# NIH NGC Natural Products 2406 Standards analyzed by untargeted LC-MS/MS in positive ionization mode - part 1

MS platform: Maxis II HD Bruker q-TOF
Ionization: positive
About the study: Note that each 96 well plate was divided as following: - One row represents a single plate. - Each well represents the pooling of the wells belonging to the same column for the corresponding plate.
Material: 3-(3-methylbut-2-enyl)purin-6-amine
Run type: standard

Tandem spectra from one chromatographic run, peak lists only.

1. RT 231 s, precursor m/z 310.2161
- MAJOR (20-100%): 184.076 / 310.218
- MODERATE (5-20%): 173.082 / 198.091 / 199.098 / 212.107 / 213.111
- MINOR (0-5%): 159.069 / 174.092 / 183.066

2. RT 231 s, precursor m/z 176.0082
- MAJOR (20-100%): 86.004 / 95.010 / 104.014 / 116.009
- MODERATE (5-20%): 76.999 / 86.993 / 97.000 / 110.035 / 118.000 / 125.006

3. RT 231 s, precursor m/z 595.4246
- MAJOR (20-100%): 286.218 / 287.220 / 310.217
- MODERATE (5-20%): 184.076 / 199.101 / 311.221
- MINOR (0-5%): 186.088 / 187.099 / 212.106 / 310.176

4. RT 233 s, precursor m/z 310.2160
- MAJOR (20-100%): 184.076 / 198.092 / 199.098 / 310.218
- MODERATE (5-20%): 156.079 / 185.077 / 212.107
- MINOR (0-5%): 172.074 / 182.098 / 200.101

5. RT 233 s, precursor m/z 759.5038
- MAJOR (20-100%): 286.222 / 380.261 / 381.265
- MODERATE (5-20%): 256.138 / 327.150 / 380.200 / 382.267 / 545.369
- MINOR (0-5%): 215.078 / 265.156

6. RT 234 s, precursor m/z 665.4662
- MAJOR (20-100%): 380.261
- MODERATE (5-20%): 186.092 / 256.135 / 286.218 / 381.257
- MINOR (0-5%): 173.083 / 204.030 / 261.127 / 380.183 / 382.273

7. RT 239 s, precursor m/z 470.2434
- MAJOR (20-100%): 184.112 / 198.090 / 212.109 / 224.106 / 254.154 / 266.153 / 284.164 / 452.235
- MODERATE (5-20%): 172.077 / 226.123

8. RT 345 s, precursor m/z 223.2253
- MAJOR (20-100%): 107.085 / 149.132 / 150.138 / 223.224
- MODERATE (5-20%): 79.056 / 81.069 / 91.053 / 94.081 / 124.118 / 136.118

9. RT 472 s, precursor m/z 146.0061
- MAJOR (20-100%): 72.935 / 90.949 / 116.912 / 134.919
- MODERATE (5-20%): 70.960 / 89.941 / 95.010 / 108.962 / 123.991 / 130.969

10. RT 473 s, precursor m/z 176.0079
- MAJOR (20-100%): 86.003 / 95.009 / 104.014 / 116.005 / 125.009
- MODERATE (5-20%): 77.986 / 86.994 / 87.995 / 109.987 / 146.007

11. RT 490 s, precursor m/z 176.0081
- MAJOR (20-100%): 86.002 / 95.008 / 104.012
- MODERATE (5-20%): 76.996 / 77.983 / 95.998 / 116.004 / 125.011 / 146.005
- MINOR (0-5%): 106.999

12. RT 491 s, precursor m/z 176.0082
- MAJOR (20-100%): 86.002 / 95.008 / 104.012 / 116.005
- MODERATE (5-20%): 76.997 / 86.992 / 106.998 / 118.993 / 125.011 / 146.008

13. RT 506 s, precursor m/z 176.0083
- MAJOR (20-100%): 95.010 / 104.015 / 116.005
- MODERATE (5-20%): 77.003 / 86.003 / 86.995 / 105.015 / 125.011 / 146.008
- MINOR (0-5%): 106.998

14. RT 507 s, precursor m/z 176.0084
- MAJOR (20-100%): 86.003 / 95.009 / 104.014 / 116.005
- MODERATE (5-20%): 76.997 / 77.989 / 92.864 / 96.998 / 125.012 / 146.006
